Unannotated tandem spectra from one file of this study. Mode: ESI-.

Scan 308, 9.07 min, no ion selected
- > 20 %: 724.3384	724.6857	725.0000	725.2632	750.8000	751.0000	752.6000	753.0000	753.2000	754.0000	767.0000	768.6741	769.0000	769.2000	819.2000	842.8000	843.0000	843.2000

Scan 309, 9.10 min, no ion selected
- > 20 %: 726.8000	727.0000	742.8000	766.8000	768.6696	769.0000	769.2815	769.7200	770.2000	820.7154	821.0000	823.0000	824.0000	844.7185	845.0000	845.2000	845.7158	846.2778

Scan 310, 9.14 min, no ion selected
- > 20 %: 562.6000	589.8000	592.2000	728.6000	729.0000	730.8000	771.2000	772.8000	773.2889	817.0000	822.7286	825.2667	846.2571	846.7333	847.0000	847.2857	849.0000	877.6000

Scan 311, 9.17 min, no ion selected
- > 20 %: 453.8000	566.6000	574.8000	588.8000	594.0000	623.2000	648.2000	653.6000	709.2000	725.6000	748.8000	771.0000	790.6000	801.0000	803.2000	849.2000	870.8000	873.0000

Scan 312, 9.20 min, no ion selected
- > 20 %: 746.4000	746.6923	747.0000	747.8000	772.4000	774.4000	774.7000	775.0000	775.2000	788.8000	789.0000	790.7048	791.0000	791.2714	853.2000	865.0000	868.0000	877.2000

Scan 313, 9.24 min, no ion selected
- > 20 %: 748.8000	749.0000	749.2000	749.8000	750.0000	750.2000	751.0000	751.2000	760.8000	766.0000	774.7000	775.8000	776.7250	777.0000	777.2000	842.6000	855.2000	866.8000

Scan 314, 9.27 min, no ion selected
- > 20 %: 750.8000	751.0000	751.2615	751.7391	753.7385	767.0000	776.6909	777.0000	777.2600	778.8000	779.0000	779.2000	781.2000	792.7250	793.0000	794.6857	795.2000	823.8000

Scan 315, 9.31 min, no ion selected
- > 20 %: 506.8000	558.6000	753.0000	753.2000	754.0000	754.3200	754.8000	755.6000	778.6000	779.6000	780.8000	781.2000	782.6000	783.0000	825.0000	847.2000	852.4000	855.2800

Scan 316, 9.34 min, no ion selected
- > 20 %: 590.8000	598.4000	617.6000	619.8000	754.8000	756.2667	756.8000	757.0000	781.2000	783.0000	785.0000	799.8000	848.8000	860.4000	864.8000	873.0000	875.0000	899.0000

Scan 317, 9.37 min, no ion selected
- > 20 %: 563.8000	592.2000	654.4000	662.2000	758.6000	773.2000	782.8000	789.4000	796.8000	798.6000	800.2000	800.8000	801.6000	821.4000	824.0000	833.2000	840.8000	851.0000

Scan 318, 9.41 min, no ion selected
- > 20 %: 542.6000	596.0000	650.0000	657.6000	676.6000	680.8000	681.4000	681.7000	682.4000	695.8000	738.6000	759.2000	775.2000	803.0000	810.6000	821.0000	827.6000	842.8000

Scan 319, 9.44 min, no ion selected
- > 20 %: 702.4000	712.0000	742.6000	743.2000	746.8000	750.8000	762.2000	764.0000	767.8000	772.0000	786.0000	787.8000	796.6000	832.0000	878.8000	883.4000	886.4000	967.8000

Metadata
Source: Homo sapiens
Mass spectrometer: ABI Sciex 4000 QTrap
Run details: treatment: BMS309403 (FABP4 inhibitor); setting: in vivo xenograft in mice; method: direct infusion, QTrap 4000, MPIS; dose: 5 mg/kg three times per week; strain: MM.1S; time: 32 days; material: subcutaneous tumor
Project: MM.1S Myeloma tumor cells and tumors made by subcutaneously injecting 1M Luc+/GFP+ MM.1S cells treated with 50 μM BMS309403 and Vehicle (PBS with a matched concentration of 5% DMSO)
Repository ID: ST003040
